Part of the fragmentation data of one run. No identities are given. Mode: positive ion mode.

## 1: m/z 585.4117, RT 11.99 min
81.0681; 3.2
133.1000; 4.1
134.1094; 2.7
149.0982; 2.4
161.1336; 2.5
162.0642; 2.9
185.1251; 3.5
193.0507; 2.6
221.1219; 2.6
242.2617; 2.5
251.1957; 3.8
260.2084; 2.6
263.1130; 2.6
272.2457; 2.9
283.1951; 2.4
291.2286; 2.7
307.2717; 2.5
319.2582; 2.3
335.2943; 3.2
376.3095; 2.5
402.9018; 2.4
421.3326; 2.4
485.3227; 3.2
539.4061; 2.9
558.3776; 2.4
564.4723; 3.2
564.5354; 3.0
567.4815; 3.6
568.4695; 2.6
569.4326; 3.0
579.7289; 3.7
582.3840; 3.2
582.5849; 2.8
583.4326; 8.4
583.4705; 14.5
585.4117; 100.0

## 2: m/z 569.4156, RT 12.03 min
85.1006; 3.1
160.0771; 4.2
177.1095; 4.0
233.1924; 3.2
235.1403; 3.7
252.2754; 3.5
253.2087; 3.4
262.1532; 7.4
264.2694; 66.0
265.2745; 11.5
266.2779; 4.9
275.1992; 3.6
282.2758; 5.2
284.2173; 3.8
288.1712; 7.0
289.1745; 3.8
291.1888; 6.3
291.2210; 4.3
292.3010; 4.3
301.2910; 3.5
316.2021; 3.8
318.2207; 3.8
339.2899; 5.4
391.3605; 3.3
415.3516; 3.4
510.5001; 3.5
518.5654; 4.3
530.5347; 3.4
548.5429; 38.4
549.5426; 18.2
550.5513; 6.8
566.4424; 3.6
566.5456; 8.9
566.8504; 3.7
567.4005; 50.9
569.4158; 100.0

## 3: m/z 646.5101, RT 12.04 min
95.0846; 3.3
111.1186; 4.2
117.9629; 4.2
124.1203; 3.6
177.1280; 4.2
213.9359; 3.5
217.1467; 3.6
223.1325; 4.0
236.9495; 3.9
254.9587; 6.4
257.2361; 4.0
264.2686; 5.4
279.2362; 6.1
305.2515; 4.7
331.3641; 3.1
447.3874; 3.4
627.5080; 4.3
628.5983; 3.8
629.5193; 5.0
642.4935; 3.8
643.3802; 6.3
643.4873; 100.0
643.5892; 3.7
644.4950; 51.0
646.5074; 48.5

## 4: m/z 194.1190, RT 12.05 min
107.0577; 8.1
125.0728; 9.2
135.0457; 15.1
150.0586; 5.3
152.0895; 8.8
194.1192; 100.0

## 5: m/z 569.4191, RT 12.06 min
110.8742; 3.3
118.0414; 3.9
121.1023; 3.5
121.1423; 2.7
132.0724; 3.0
135.1138; 4.2
206.1286; 4.1
243.1766; 3.1
252.2753; 4.6
255.2107; 2.8
261.1577; 3.7
262.1613; 3.9
264.2714; 46.0
265.2723; 20.6
266.2806; 3.3
282.2776; 15.2
284.2821; 3.0
289.1731; 4.2
290.1858; 3.7
291.1971; 5.6
292.2990; 5.5
318.2204; 4.6
378.3351; 3.0
397.2149; 2.8
519.3658; 3.1
533.4041; 3.0
548.5406; 26.2
549.5480; 8.9
550.4445; 2.9
551.5560; 2.8
566.4009; 5.0
566.5527; 3.4
567.3502; 5.5
567.3999; 63.4
567.4604; 2.9
569.4162; 100.0

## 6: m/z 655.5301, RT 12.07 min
96.0901; 2.1
128.0817; 2.5
135.1161; 6.4
159.1220; 2.4
171.1356; 2.5
193.1633; 2.2
213.1745; 2.6
241.2029; 2.3
245.2283; 2.5
261.1972; 2.7
263.2460; 2.1
270.2293; 2.1
277.2264; 2.7
295.2291; 2.3
307.2655; 4.0
309.2877; 3.9
320.1769; 2.8
323.2589; 3.3
359.2917; 2.5
385.2873; 2.1
403.3623; 2.1
405.3738; 2.3
407.2688; 2.3
447.3867; 3.5
450.3639; 3.1
471.3394; 2.4
485.4110; 2.5
589.5154; 2.1
607.4500; 2.3
609.5166; 2.6
617.5389; 4.3
618.5683; 3.5
619.5473; 2.4
636.5279; 3.4
653.5056; 11.4
655.5298; 100.0

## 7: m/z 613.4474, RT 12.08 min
115.0865; 8.3
116.0677; 3.0
123.1187; 3.4
145.0926; 3.2
146.1044; 2.3
153.1304; 2.4
173.0664; 2.4
209.1515; 2.9
231.1456; 3.0
247.1339; 2.9
267.1961; 3.5
279.2353; 4.3
305.3074; 2.3
307.2592; 3.5
319.2145; 3.3
321.2821; 2.6
329.2450; 3.8
330.2893; 3.0
333.2918; 5.3
335.2278; 2.8
351.3079; 7.7
352.2867; 8.1
369.3221; 7.9
385.2216; 2.4
475.3647; 2.7
554.4291; 2.5
575.4709; 2.6
582.4567; 2.6
604.0573; 2.4
610.4948; 8.9
610.5724; 4.0
611.2139; 4.5
611.3840; 4.2
611.4299; 24.3
611.5349; 52.0
613.4467; 100.0

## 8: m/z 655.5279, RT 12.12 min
111.0814; 2.5
113.1322; 2.5
145.0622; 3.4
149.0079; 2.9
190.1623; 2.5
193.1349; 3.1
219.0673; 2.6
219.2136; 2.8
239.1773; 2.8
267.1988; 2.8
280.2486; 4.4
291.2029; 2.9
296.2168; 2.7
308.2681; 2.6
309.2800; 3.5
344.2547; 2.6
346.2550; 2.7
355.1934; 2.7
355.2604; 3.1
427.3126; 2.8
496.3500; 2.9
532.4468; 2.9
533.4805; 2.7
543.4851; 2.9
561.4854; 2.6
572.5300; 3.7
589.4527; 4.9
601.9380; 2.6
617.5513; 4.9
618.5580; 5.8
619.5322; 3.0
647.7636; 4.0
652.4008; 2.7
652.5138; 4.4
653.4841; 12.3
655.5300; 100.0

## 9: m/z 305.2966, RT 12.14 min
81.0669; 1.9
109.0759; 3.8
137.1279; 2.4
166.9504; 1.8
171.1268; 2.0
187.1486; 2.2
189.1330; 3.3
202.1192; 2.8
212.2336; 2.5
233.2266; 2.5
244.2122; 4.3
250.9549; 2.0
261.2198; 2.5
262.1797; 2.9
266.2257; 3.6
290.2801; 2.0
303.2736; 2.9
305.2972; 100.0

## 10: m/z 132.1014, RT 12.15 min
86.0946; 92.0
111.0207; 5.1
132.1014; 100.0

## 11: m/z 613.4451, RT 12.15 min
109.0366; 4.7
115.0880; 9.4
130.0721; 3.7
131.0863; 5.1
141.0973; 4.2
154.8073; 4.0
176.1445; 4.0
183.1160; 7.2
219.2222; 5.6
235.0409; 4.1
243.2168; 4.1
245.2271; 4.1
287.1709; 5.3
290.1866; 4.2
291.1872; 5.8
291.2137; 3.8
307.1121; 4.3
317.2183; 5.3
327.2336; 4.2
341.2481; 4.1
347.2571; 4.6
351.3036; 11.1
367.3480; 4.3
369.3082; 16.1
370.3160; 11.4
469.3672; 4.1
523.9357; 4.0
593.4959; 5.7
610.3482; 4.0
610.4202; 4.3
610.4918; 9.3
610.5740; 4.9
611.4268; 21.1
611.4999; 22.1
611.5328; 21.9
613.4454; 100.0

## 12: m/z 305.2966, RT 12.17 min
81.0672; 15.6
96.0705; 6.6
104.9901; 7.3
109.0718; 2.9
121.0751; 5.0
135.1175; 4.6
136.1141; 4.6
209.0190; 4.2
212.2128; 6.8
243.1984; 5.2
246.0233; 6.4
260.8975; 5.6
270.7121; 4.4
277.2657; 5.2
290.2716; 6.4
303.3149; 6.0
305.2992; 100.0

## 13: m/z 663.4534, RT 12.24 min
201.1584; 5.3
225.1501; 4.7
251.0477; 3.7
261.2197; 4.4
264.2687; 9.9
265.2668; 4.4
277.2185; 4.0
282.2838; 6.8
300.3000; 3.5
305.2474; 6.6
307.1157; 3.4
307.2629; 4.0
308.2683; 3.9
327.0800; 7.6
355.2826; 4.2
383.1426; 25.6
383.3155; 5.3
384.1489; 7.5
439.2062; 27.0
440.2099; 6.6
495.2671; 45.7
496.2755; 11.5
551.3329; 56.3
552.3338; 20.9
596.4792; 4.9
599.4823; 3.5
607.3931; 29.0
608.4025; 7.3
609.3936; 4.9
627.5270; 3.7
648.6355; 6.4
659.4616; 4.0
660.4844; 12.4
660.5693; 4.2
661.4995; 21.9
663.4573; 100.0

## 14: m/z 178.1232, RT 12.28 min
101.0945; 5.6
119.0477; 13.6
138.0918; 5.3
178.1201; 100.0

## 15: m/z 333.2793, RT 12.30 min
137.1265; 8.7
149.1040; 9.7
184.0889; 6.8
239.2422; 8.4
240.2657; 4.8
315.1935; 8.4
317.2997; 15.8
318.2961; 7.1
331.1768; 9.0
331.2206; 6.8
331.3078; 5.5
333.2758; 100.0

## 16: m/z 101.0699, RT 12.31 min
100.0770; 15.6
101.0701; 100.0

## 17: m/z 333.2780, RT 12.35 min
125.1275; 7.7
149.0971; 6.7
223.2117; 9.2
233.1857; 7.7
249.1838; 7.2
263.2413; 11.3
273.7426; 4.4
276.1623; 4.4
288.2433; 3.6
294.1743; 6.9
306.8763; 6.7
317.2992; 16.9
331.2165; 8.2
333.2779; 100.0

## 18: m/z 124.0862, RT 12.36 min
80.1048; 0.9
83.0591; 5.6
108.0604; 1.0
124.0865; 100.0

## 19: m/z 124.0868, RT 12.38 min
85.0382; 1.1
124.0867; 100.0

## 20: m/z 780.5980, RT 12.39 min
125.0010; 7.2
184.0740; 100.0
185.0781; 4.7
307.3016; 3.8
361.2732; 5.4
389.3077; 19.9
390.3089; 4.6
392.3007; 3.8
512.3161; 3.5
639.5757; 14.5
640.5718; 3.8
776.6036; 3.5
777.5487; 7.3
778.5500; 3.2
778.5950; 4.6

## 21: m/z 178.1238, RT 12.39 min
119.0460; 7.1
136.0891; 12.8
138.0461; 6.8
161.0650; 7.8
178.1241; 100.0

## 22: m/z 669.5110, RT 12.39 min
151.1136; 2.7
161.0963; 1.9
167.0557; 2.1
194.1347; 2.1
201.1389; 3.1
225.1226; 4.2
252.2672; 3.2
253.1927; 2.2
264.2720; 2.3
266.2622; 2.2
282.2857; 7.5
300.2879; 5.8
301.2946; 2.7
302.3026; 2.2
307.2657; 4.5
318.2958; 4.0
319.2274; 2.4
347.2568; 2.3
370.3479; 2.0
385.3128; 2.7
630.6172; 5.1
648.6195; 8.1
649.6404; 5.4
650.4588; 2.3
651.4927; 2.4
652.4935; 3.1
652.6299; 5.3
666.4872; 7.6
666.5634; 4.1
666.6379; 31.2
666.7162; 2.2
666.9624; 2.0
667.4924; 20.8
667.5699; 3.7
667.6445; 14.8
669.5093; 100.0

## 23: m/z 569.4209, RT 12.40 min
78.0841; 2.1
83.0862; 1.5
108.0537; 1.6
110.1052; 1.6
124.0886; 1.9
125.0947; 1.6
132.0884; 1.5
136.0935; 2.2
145.0901; 1.9
185.1609; 2.1
189.1282; 3.5
191.1036; 5.6
192.1149; 2.0
206.1281; 1.5
208.1071; 2.4
219.1407; 1.9
252.2722; 1.5
262.1538; 3.2
264.2731; 9.0
278.2101; 1.7
282.2791; 3.2
284.2948; 1.7
290.1849; 5.6
300.2947; 2.3
311.3162; 2.0
318.2241; 3.5
388.3009; 1.9
473.7728; 2.3
519.5242; 1.6
532.5624; 2.0
548.5358; 9.2
549.4578; 1.5
549.5424; 1.9
566.5562; 5.0
567.4022; 10.0
569.4199; 100.0

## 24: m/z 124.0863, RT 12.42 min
123.0557; 1.5
123.0893; 13.2
123.1180; 0.7
123.9615; 0.9
124.0381; 18.7
124.0862; 100.0

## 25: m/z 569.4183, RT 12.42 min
149.1326; 1.7
170.0564; 1.7
189.1270; 6.6
191.1011; 7.6
192.1109; 1.6
201.0310; 1.8
219.1372; 1.8
229.1952; 1.7
239.2398; 2.2
262.1563; 7.6
264.2702; 5.7
265.2291; 2.2
265.2751; 2.8
282.2809; 5.0
290.1875; 10.2
292.1914; 2.2
302.2233; 2.0
317.2154; 1.6
318.2210; 2.8
330.2508; 2.8
335.2279; 1.6
387.3189; 2.0
429.3189; 2.2
439.3611; 2.1
531.4315; 3.6
543.3715; 1.9
548.4597; 3.8
548.5457; 5.6
552.4930; 2.1
557.0726; 1.7
566.5594; 3.2
567.2835; 1.7
567.4038; 17.8
567.5037; 3.3
567.5639; 2.3
569.4199; 100.0

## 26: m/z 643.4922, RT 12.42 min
163.1470; 3.9
207.1362; 2.9
248.1400; 2.4
263.1571; 3.3
264.2712; 5.2
280.2661; 2.5
282.2783; 3.7
318.3029; 2.5
333.2034; 2.9
363.2621; 2.6
375.3383; 2.4
380.9121; 2.6
427.3831; 2.4
433.3795; 3.9
622.6118; 8.4
623.5807; 3.7
627.4930; 2.6
640.4659; 8.2
640.5331; 5.4
640.6222; 14.1
641.3947; 2.8
641.4784; 77.4
641.5600; 9.3
641.6181; 8.3
641.6884; 2.5
643.4940; 100.0

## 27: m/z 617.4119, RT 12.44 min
109.1031; 2.1
133.0998; 2.0
161.1314; 1.8
175.1519; 1.9
189.0061; 2.8
207.2117; 2.2
209.1552; 1.6
257.2134; 5.3
262.0898; 5.5
264.2728; 1.9
266.2878; 1.6
271.2288; 4.6
276.0914; 2.7
279.2332; 1.7
280.2352; 1.8
308.1897; 1.7
336.1593; 1.7
337.1635; 2.1
364.2564; 1.8
374.2127; 2.4
405.9186; 1.5
472.2547; 1.5
481.3607; 1.9
486.2720; 1.9
505.2895; 3.5
585.4888; 3.1
599.4696; 2.3
601.3988; 2.3
603.5005; 2.9
613.4438; 3.6
614.4449; 15.7
614.5207; 3.3
615.3900; 5.9
615.4689; 13.0
615.5363; 15.2
617.4122; 100.0

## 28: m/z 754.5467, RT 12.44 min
121.1045; 4.0
124.9992; 6.8
135.1166; 3.9
184.0739; 100.0
185.0776; 7.0
207.7949; 3.4
247.8349; 3.2
287.2403; 3.6
307.2992; 3.4
345.2402; 3.6
361.2736; 20.1
392.3091; 3.4
563.3749; 4.3
611.5378; 5.9
751.5513; 7.2
752.5638; 16.3
754.5468; 31.2

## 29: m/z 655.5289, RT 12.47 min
96.0905; 2.3
97.1011; 2.1
106.0662; 2.0
109.0498; 2.0
117.0936; 2.5
135.0823; 2.3
147.1170; 2.0
187.1493; 2.3
195.1303; 2.3
201.1605; 2.2
212.1409; 2.7
239.1376; 2.1
263.2402; 3.4
276.1658; 2.2
279.2343; 5.5
292.1786; 2.3
323.2714; 3.5
346.2950; 2.2
357.2870; 2.1
359.2643; 2.3
433.3273; 2.1
482.3745; 2.5
521.4269; 3.5
563.4789; 2.4
589.5178; 3.0
615.3792; 2.5
635.5052; 2.9
636.5460; 3.5
637.5040; 3.4
641.4778; 2.3
652.5014; 6.1
652.5516; 2.5
653.4073; 3.5
653.4694; 5.4
653.5139; 5.6
655.5305; 100.0

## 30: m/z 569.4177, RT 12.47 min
75.0264; 1.3
89.0613; 1.3
149.1315; 1.4
151.1432; 2.5
155.0675; 1.8
173.1309; 1.6
191.1103; 2.8
212.9280; 1.4
219.0392; 1.3
219.1433; 1.9
233.1540; 1.3
247.1268; 2.1
265.2779; 1.4
277.2128; 1.7
285.2557; 1.3
290.1867; 5.5
290.2153; 1.9
295.2313; 1.3
295.9100; 1.3
302.2163; 1.3
305.1691; 2.5
310.3097; 1.6
318.2166; 1.4
335.2914; 1.4
346.6901; 1.6
392.3400; 1.3
401.3756; 1.5
423.3397; 1.2
549.4626; 2.0
551.4630; 1.3
551.5500; 1.8
566.5459; 3.0
567.2277; 1.4
567.4080; 13.7
567.4946; 1.8
569.4163; 100.0

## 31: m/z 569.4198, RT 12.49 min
97.1007; 1.1
123.1139; 2.0
125.1230; 1.3
149.1002; 1.2
161.1311; 1.8
165.1694; 1.2
188.1489; 1.2
190.1371; 1.8
191.1027; 7.0
201.1588; 1.1
206.0905; 1.2
219.0985; 2.3
219.1382; 3.8
234.1202; 1.3
245.1504; 1.6
247.0286; 1.8
247.1405; 1.3
264.2661; 2.3
289.1746; 1.9
290.1820; 5.3
302.2248; 2.3
311.3040; 1.2
355.2698; 1.5
360.6614; 1.3
454.2545; 1.2
532.4547; 1.3
548.5129; 2.1
549.4728; 1.6
549.5464; 2.4
551.5388; 1.2
566.5078; 1.3
566.5486; 1.5
567.4005; 8.2
567.4486; 1.5
567.5519; 2.2
569.4205; 100.0

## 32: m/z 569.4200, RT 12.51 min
107.0847; 1.0
124.0488; 0.9
138.0686; 1.4
148.1192; 1.0
155.1059; 0.9
157.0830; 1.0
159.1026; 1.1
160.1185; 1.2
189.1272; 2.3
191.1060; 7.5
208.1063; 1.6
209.1628; 1.0
219.0971; 3.5
219.1353; 1.4
233.1192; 1.2
264.2716; 1.0
265.2709; 1.4
280.2401; 1.0
290.1870; 3.8
292.1999; 1.0
293.1967; 1.0
302.2182; 1.2
303.2335; 1.0
304.7490; 1.0
307.2810; 1.1
318.2109; 1.8
391.3163; 0.9
435.3623; 1.2
485.4775; 1.0
548.5326; 1.0
549.5164; 1.0
550.5322; 1.1
566.4069; 0.9
566.5581; 1.5
567.4079; 5.9
569.4208; 100.0

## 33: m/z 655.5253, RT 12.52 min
135.1197; 1.8
157.0890; 2.1
181.1523; 1.9
184.0805; 2.6
209.1987; 1.7
213.1517; 1.9
251.2428; 2.1
263.2296; 3.5
289.1959; 1.9
307.2690; 2.3
308.2709; 2.8
318.2478; 1.8
331.2695; 3.3
337.1763; 2.4
346.2494; 1.9
347.2103; 2.9
375.2510; 1.7
423.2755; 1.8
441.3334; 1.8
502.4535; 1.9
511.4573; 2.7
512.4803; 2.8
534.4710; 1.9
545.5128; 2.5
588.5062; 2.3
589.5513; 2.0
615.7913; 1.8
617.5585; 2.4
624.4968; 1.8
636.5024; 2.1
637.5132; 1.7
638.5241; 1.8
651.4877; 2.3
652.4739; 7.4
653.5074; 10.4
655.5263; 100.0

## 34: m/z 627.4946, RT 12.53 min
115.0847; 7.4
318.2154; 3.9
346.2463; 8.0
383.3297; 3.3
624.4705; 8.8
625.4810; 100.0
625.5478; 24.0
627.4939; 47.7

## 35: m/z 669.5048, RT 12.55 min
83.0802; 1.5
85.1022; 1.8
137.0942; 1.5
191.1007; 1.5
194.1283; 3.6
243.2137; 1.4
244.2126; 1.6
249.1433; 2.7
252.1948; 2.2
263.1657; 4.6
264.1642; 1.5
264.2736; 2.5
275.2797; 1.5
291.1590; 1.9
300.2909; 2.8
301.3020; 1.5
305.2561; 1.8
307.2635; 1.6
318.3103; 2.7
329.2497; 1.4
345.2085; 1.4
346.2510; 1.9
347.1210; 1.4
364.2621; 1.8
366.3042; 1.5
387.3394; 1.5
517.4340; 1.8
648.6292; 2.9
666.4868; 2.0
666.5181; 2.2
666.5389; 2.3
666.6378; 5.2
667.4859; 14.5
667.5681; 1.6
667.6360; 2.0
669.5054; 100.0

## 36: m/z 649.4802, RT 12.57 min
81.0708; 2.8
101.0693; 4.2
123.1159; 7.4
135.1195; 3.5
143.1060; 3.6
145.1030; 3.8
175.1257; 3.1
183.1840; 2.6
187.1507; 2.7
194.1244; 2.6
219.1356; 5.2
261.2289; 3.9
277.2165; 2.7
279.2315; 4.3
289.1834; 3.0
307.2685; 5.7
310.2999; 2.7
364.2703; 4.3
453.3797; 2.7
509.4496; 6.0
511.4619; 3.3
518.4282; 2.6
587.5095; 3.5
588.5065; 4.7
617.5928; 2.8
629.5032; 5.5
630.5289; 5.6
633.4963; 3.3
633.5458; 6.2
645.5224; 6.4
646.4410; 4.9
646.5090; 22.1
647.3798; 3.4
647.4589; 11.9
647.5174; 37.7
649.4828; 100.0

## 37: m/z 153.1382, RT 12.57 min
152.0519; 5.3
152.0740; 4.4
152.1178; 4.2
153.0749; 10.7
153.0979; 9.7
153.1382; 100.0

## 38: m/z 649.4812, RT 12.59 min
98.0693; 2.8
101.0718; 2.8
135.1180; 6.8
137.0924; 3.6
191.1063; 2.7
195.1410; 4.2
203.1394; 4.9
213.1693; 3.3
239.1637; 4.1
247.1701; 7.9
289.1794; 2.8
305.2506; 4.7
306.2542; 3.6
307.2598; 6.0
321.1516; 2.9
324.2032; 3.0
327.2469; 3.0
339.3041; 2.9
341.2930; 3.1
349.2569; 2.9
467.3950; 3.0
509.4581; 7.1
510.4566; 8.0
583.4221; 3.3
587.5089; 5.4
611.5220; 4.1
613.5187; 3.2
616.5242; 4.6
629.4995; 4.3
633.7304; 2.9
645.4977; 8.2
646.4457; 6.0
646.5096; 26.7
647.4351; 13.6
647.5257; 36.0
649.4774; 100.0

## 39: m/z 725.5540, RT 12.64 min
86.0950; 4.2
121.0992; 3.6
124.9983; 4.2
146.9829; 9.6
177.1638; 4.1
184.0734; 24.0
198.0512; 2.8
233.1871; 3.7
264.2780; 3.3
339.2946; 3.3
362.2574; 2.9
401.2301; 3.1
489.4009; 3.0
520.5396; 3.0
523.0218; 2.8
542.4936; 40.8
543.4871; 7.4
585.4736; 3.6
587.5197; 3.0
587.5576; 4.3
642.4281; 3.2
665.5385; 3.4
666.4180; 5.4
666.4815; 39.1
667.4872; 12.3
668.5007; 8.2
685.4340; 15.6
687.5122; 3.7
721.5258; 3.3
722.5539; 41.3
722.6710; 3.8
723.4016; 3.4
723.4506; 4.0
723.5345; 16.9
723.6127; 5.2
725.5626; 100.0

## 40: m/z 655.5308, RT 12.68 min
97.1026; 3.3
109.1006; 2.4
117.0758; 2.5
134.1105; 2.8
143.0883; 2.3
147.1183; 2.2
148.9981; 2.6
151.1543; 2.3
175.1090; 2.1
177.0159; 2.1
177.1262; 2.4
261.1492; 3.3
263.2327; 2.3
279.2523; 2.6
291.2155; 2.3
294.2281; 2.3
295.2621; 2.7
309.2675; 3.0
309.2829; 3.2
323.2064; 2.3
341.1689; 2.1
349.2694; 2.2
379.2198; 2.6
521.3620; 2.1
533.5525; 2.5
555.4425; 3.3
571.5062; 2.2
618.5655; 2.4
642.4545; 3.3
652.2017; 2.4
652.4688; 3.8
652.5174; 9.2
652.5982; 3.0
653.4034; 3.8
653.5084; 18.6
655.5305; 100.0

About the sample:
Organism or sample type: Mus musculus
Instrument: maXis
Preparation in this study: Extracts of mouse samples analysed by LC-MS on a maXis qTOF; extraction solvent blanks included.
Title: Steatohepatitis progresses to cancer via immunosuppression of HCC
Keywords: HCC, NAFLD, NASH
MassIVE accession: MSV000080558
